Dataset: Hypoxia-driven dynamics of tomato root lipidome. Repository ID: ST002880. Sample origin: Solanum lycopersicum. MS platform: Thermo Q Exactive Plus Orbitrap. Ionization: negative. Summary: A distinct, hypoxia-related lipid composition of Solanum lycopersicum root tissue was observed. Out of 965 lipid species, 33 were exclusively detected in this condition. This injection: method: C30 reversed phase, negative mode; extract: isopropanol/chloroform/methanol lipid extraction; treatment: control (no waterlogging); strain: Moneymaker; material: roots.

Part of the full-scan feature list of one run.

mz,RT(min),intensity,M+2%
365.0730,1.52,8.1e4,-
197.8559,1.52,7.4e4,-
265.0047,1.52,6.4e4,-
146.9220,1.54,6.6e5,-
286.0515,1.54,2.0e5,-
239.0670,1.54,1.9e5,-
417.8758,1.54,1.2e5,-
213.9182,1.54,7.8e4,-
301.9042,1.54,7.1e4,-
255.0543,1.54,7.1e4,-
173.9253,1.57,5.7e5,-
148.9380,1.57,2.2e5,-
315.2541,1.57,2.0e5,-
287.9036,1.57,7.5e4,-
129.9351,1.57,7.3e4,-
115.9159,1.60,1.2e5,-
119.9307,1.60,6.1e4,-
134.9206,1.62,2.5e5,-
154.9732,1.62,1.3e5,-
159.9381,1.62,1.2e5,-
481.2021,1.62,1.1e5,-
193.9306,1.62,1.1e5,-
225.8970,1.62,8.5e4,-
210.9160,1.62,6.6e4,-
162.9302,1.62,6.0e4,-
421.2269,1.65,5.1e5,-
353.2006,1.65,5.1e5,-
160.9345,1.65,4.9e5,-
115.9598,1.65,2.0e5,-
206.9722,1.65,1.6e5,-
161.9346,1.65,8.0e4,-
107.9249,1.65,6.8e4,-
161.8930,1.65,6.2e4,-
112.0026,1.65,6.1e4,-
334.1661,1.68,4.2e5,-
171.1381,1.68,1.4e5,-
573.2349,1.68,1.2e5,-
267.1967,1.68,1.1e5,-
396.1930,1.68,8.5e4,-
317.1330,1.70,4.5e5,-
351.0907,1.70,3.9e5,-
271.0645,1.70,3.5e5,-
358.9765,1.70,2.8e5,-
314.9681,1.70,1.6e5,-
312.9710,1.70,1.5e5,-
277.1447,1.70,1.4e5,-
362.9706,1.70,1.0e5,-
310.1778,1.70,9.4e4,-
150.9900,1.70,8.0e4,-
195.9237,1.70,6.6e4,-
164.8945,1.70,6.6e4,-
115.9280,1.70,6.2e4,-
131.9144,1.73,4.2e5,-
316.0621,1.73,2.8e5,-
441.1772,1.73,1.7e5,-
116.9238,1.73,1.6e5,-
395.1711,1.73,7.0e4,-
369.1728,1.73,6.4e4,-
397.2267,1.76,2.4e5,-
555.1537,1.76,8.4e4,-
130.9277,1.78,5.1e5,-
229.1807,1.78,1.2e5,-
116.8853,1.78,8.9e4,-
150.9334,1.78,8.6e4,-
415.3180,1.81,6.4e5,-
221.1543,1.81,6.3e5,-
171.1017,1.81,4.8e5,-
115.9595,1.81,2.6e5,-
101.9227,1.81,2.2e5,-
115.9228,1.81,2.1e5,-
158.9819,1.81,1.6e5,-
159.0387,1.81,1.6e5,-
243.1964,1.81,1.3e5,-
144.9279,1.81,1.3e5,-
144.9788,1.81,1.2e5,-
116.9681,1.81,1.2e5,-
391.1254,1.81,1.1e5,-
116.9307,1.81,9.6e4,-
469.2809,1.81,8.6e4,-
537.2681,1.81,8.5e4,-
132.9716,1.81,6.7e4,-
220.1465,1.81,6.2e4,-
100.9245,1.84,6.6e5,-
474.2627,1.84,5.8e5,-
423.2756,1.84,3.0e5,-
115.9150,1.84,2.6e5,-
295.2279,1.84,2.2e5,-
375.1849,1.84,2.0e5,-
249.1496,1.84,1.8e5,-
351.1849,1.84,1.8e5,-
441.2527,1.84,1.3e5,-
116.9229,1.84,1.0e5,-
327.1804,1.84,1.0e5,-
217.1077,1.84,8.7e4,-
393.2498,1.84,7.1e4,-
583.2583,1.84,6.7e4,-
158.9088,1.86,1.5e5,-
307.2115,1.86,1.2e5,-
595.2891,1.86,1.1e5,-
144.9587,1.86,9.5e4,-
